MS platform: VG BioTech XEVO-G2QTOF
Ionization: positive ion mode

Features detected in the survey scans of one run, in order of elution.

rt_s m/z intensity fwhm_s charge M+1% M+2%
548 131.534 2.7e2 1 - - -
548 141.957 3.7e2 1 - - -
549 223.989 3.7e2 1 - - -
549 130.966 3.5e2 0 - - -
549 186.981 6.1e2 1 - - -
549 110.523 4.4e2 1 - - -
550 143.961 2.8e2 3 - - -
550 113.014 2.7e2 1 - - -
550 113.018 3.0e2 1 - - -
550 130.968 3.9e2 0 - - -
550 140.994 2.7e2 1 - - -
551 182.986 5.3e2 2 - - -
551 113.020 3.0e2 3 - - -
551 141.956 3.1e2 3 - - -
553 223.986 3.1e2 2 - - -
553 154.990 4.1e2 2 - - -
554 113.016 4.9e2 3 - - -
554 199.987 2.7e2 4 - - -
554 182.985 5.7e2 2 - - -
554 130.966 3.5e2 7 - - -
554 109.023 3.2e2 0 - - -
555 113.016 4.0e2 2 - - -
555 141.958 5.2e2 1 1 10 -
555 223.988 3.6e2 1 - - -
556 139.985 4.5e2 1 - - -
557 158.001 3.2e2 1 - - -
557 182.986 4.5e2 2 - - -
557 154.989 3.2e2 1 - - -
558 131.534 3.1e2 1 - - -
558 279.097 2.8e2 1 - - -
558 195.993 2.8e2 2 - - -
558 109.522 2.7e2 1 - - -
559 223.988 3.0e2 1 - - -
559 112.518 3.9e2 1 - - -
560 186.984 4.2e2 2 - - -
560 140.994 2.8e2 1 - - -
560 139.988 4.6e2 5 - - -
560 141.960 3.3e2 1 - - -
561 157.999 2.7e2 1 - - -
561 131.533 3.4e2 1 - - -
562 110.521 2.7e2 2 - - -
562 141.962 2.9e2 1 - - -
562 113.017 5.0e2 2 - - -
563 130.967 2.8e2 1 - - -
563 200.200 4.8e2 1 - - -
563 223.988 4.1e2 2 - - -
564 279.090 3.7e2 0 - - -
564 139.991 2.7e2 1 - - -
564 158.004 3.0e2 1 - - -
564 139.984 3.0e2 1 - - -
565 186.981 4.0e2 2 - - -
565 140.994 4.0e2 0 - - -
565 112.519 4.1e2 1 - - -
565 130.967 2.7e2 1 - - -
566 201.202 2.7e2 3 - - -
566 186.983 3.7e2 2 - - -
566 154.987 3.2e2 1 - - -
566 141.959 5.0e2 1 - - -
566 223.986 2.8e2 1 - - -
566 141.983 3.0e2 2 - - -
567 201.205 3.9e2 1 - - -
567 279.099 2.8e2 1 - - -
567 140.995 3.6e2 1 - - -
567 154.992 3.1e2 1 - - -
568 182.986 4.5e2 1 - - -
568 186.982 4.6e2 5 1 21 -
568 182.961 2.7e2 2 - - -
568 113.964 3.2e2 1 - - -
569 141.958 3.2e2 1 - - -
569 110.521 2.9e2 4 - - -
570 113.016 4.7e2 4 - - -
570 171.149 2.9e2 1 - - -
570 182.964 3.0e2 2 - - -
570 154.991 3.3e2 4 - - -
570 140.995 3.2e2 1 - - -
571 112.519 4.7e2 2 - - -
571 141.985 2.8e2 2 - - -
571 139.987 5.9e2 3 - - -
572 182.986 4.8e2 5 - - -
572 158.002 2.9e2 3 - - -
573 140.998 3.0e2 2 - - -
573 109.022 2.9e2 1 - - -
573 182.962 3.4e2 3 - - -
573 169.980 2.7e2 1 - - -
573 186.983 5.1e2 1 - - -
573 154.991 3.8e2 1 - - -
574 223.990 4.8e2 1 - - -
574 141.959 3.8e2 1 - - -
574 175.120 2.7e2 1 - - -
574 184.992 4.7e2 1 - - -
574 113.016 4.1e2 3 - - -
574 110.520 2.7e2 2 - - -
575 140.994 3.4e2 1 - - -
575 182.985 4.5e2 2 - - -
575 195.992 3.2e2 1 1 13 -
575 186.977 2.9e2 1 - - -
576 223.987 3.5e2 1 - - -
577 112.519 4.2e2 3 - - -
577 143.958 3.3e2 1 - - -
577 130.966 3.1e2 2 - - -
577 223.989 2.8e2 1 - - -
577 140.995 2.9e2 5 - - -
579 223.988 2.7e2 1 - - -
579 131.533 3.0e2 1 - - -
579 143.957 3.0e2 2 - - -
580 223.989 3.2e2 1 - - -
580 141.957 3.2e2 2 - - -
580 195.993 2.9e2 1 - - -
580 113.018 3.6e2 1 - - -
581 223.986 3.5e2 1 - - -
581 156.989 3.1e2 1 - - -
581 141.960 2.9e2 1 - - -
581 112.521 4.8e2 1 - - -
581 186.958 5.6e2 2 - - -
581 223.991 3.7e2 2 - - -
581 131.536 3.2e2 1 - - -
582 171.150 3.4e2 1 - - -
582 110.520 3.6e2 3 - - -
582 182.985 5.3e2 2 - - -
583 141.957 3.2e2 1 - - -
583 182.962 4.0e2 3 - - -
583 140.994 2.9e2 1 - - -
583 113.016 5.1e2 1 - - -
583 143.962 3.2e2 1 - - -
583 223.988 4.2e2 4 - - -
584 140.998 3.9e2 1 - - -
584 223.991 3.8e2 1 - - -
584 195.994 2.8e2 2 - - -
585 112.517 3.5e2 1 - - -
585 154.990 3.2e2 1 - - -
585 110.521 2.7e2 1 - - -
585 186.981 5.0e2 7 - - -
586 143.960 2.8e2 2 - - -
586 182.965 3.0e2 2 - - -
586 219.177 3.0e2 1 - - -
586 195.993 2.9e2 3 - - -
587 154.964 3.1e2 1 - - -
587 141.958 3.0e2 1 - - -
587 141.983 3.1e2 2 - - -
587 113.017 5.1e2 2 - - -
587 163.112 3.0e2 4 - - -
587 219.173 2.9e2 1 - - -
588 223.987 4.1e2 2 - - -
588 182.961 3.6e2 1 - - -
588 235.175 2.9e2 1 - - -
588 182.983 4.6e2 1 - - -
588 158.004 3.7e2 1 - - -
588 182.987 3.8e2 2 - - -
588 110.523 3.4e2 1 - - -
588 235.171 5.7e2 2 - - -
589 141.958 3.3e2 1 - - -
589 182.963 3.8e2 0 - - -
589 139.986 4.2e2 1 - - -
589 131.534 2.8e2 1 - - -
590 113.015 4.5e2 1 - - -
590 195.995 2.9e2 1 - - -
590 182.963 4.0e2 1 - - -
590 158.001 3.0e2 1 - - -
590 158.005 3.6e2 1 - - -
591 141.958 3.6e2 1 - - -
591 186.983 4.8e2 2 - - -
591 223.989 4.1e2 4 - - -
591 154.990 3.1e2 4 - - -
591 182.984 3.9e2 4 - - -
591 182.960 2.7e2 1 - - -
591 182.962 3.5e2 2 - - -
591 110.520 2.7e2 2 - - -
592 140.996 4.8e2 1 - - -
593 141.958 4.0e2 1 - - -
593 182.960 3.8e2 1 - - -
594 143.960 3.1e2 2 - - -
594 186.956 5.3e2 1 - - -
594 182.988 3.3e2 1 - - -
594 171.151 3.6e2 0 - - -
595 141.983 3.3e2 2 - - -
595 158.003 2.9e2 0 - - -
595 154.990 2.9e2 1 - - -
595 113.017 5.9e2 4 - - -
595 223.991 4.8e2 2 - - -
595 182.985 4.0e2 2 - - -
596 171.147 2.8e2 1 - - -
597 141.985 2.7e2 1 - - -
597 112.518 6.1e2 2 - - -
597 171.150 3.3e2 2 - - -
598 112.521 4.5e2 1 - - -
598 195.995 4.4e2 2 - - -
598 140.992 3.1e2 1 - - -
598 143.959 3.4e2 1 - - -
598 131.533 3.3e2 1 - - -
599 141.982 3.2e2 1 - - -
600 182.962 5.6e2 2 - - -
601 141.958 4.2e2 1 - - -
601 182.959 3.0e2 1 - - -
602 182.983 5.6e2 1 - - -
602 195.991 5.6e2 1 - - -
602 140.995 3.4e2 3 - - -
603 131.533 2.9e2 3 - - -
603 241.887 2.6e2 2 - - -
603 186.982 6.3e2 3 - - -
603 182.984 4.2e2 2 - - -
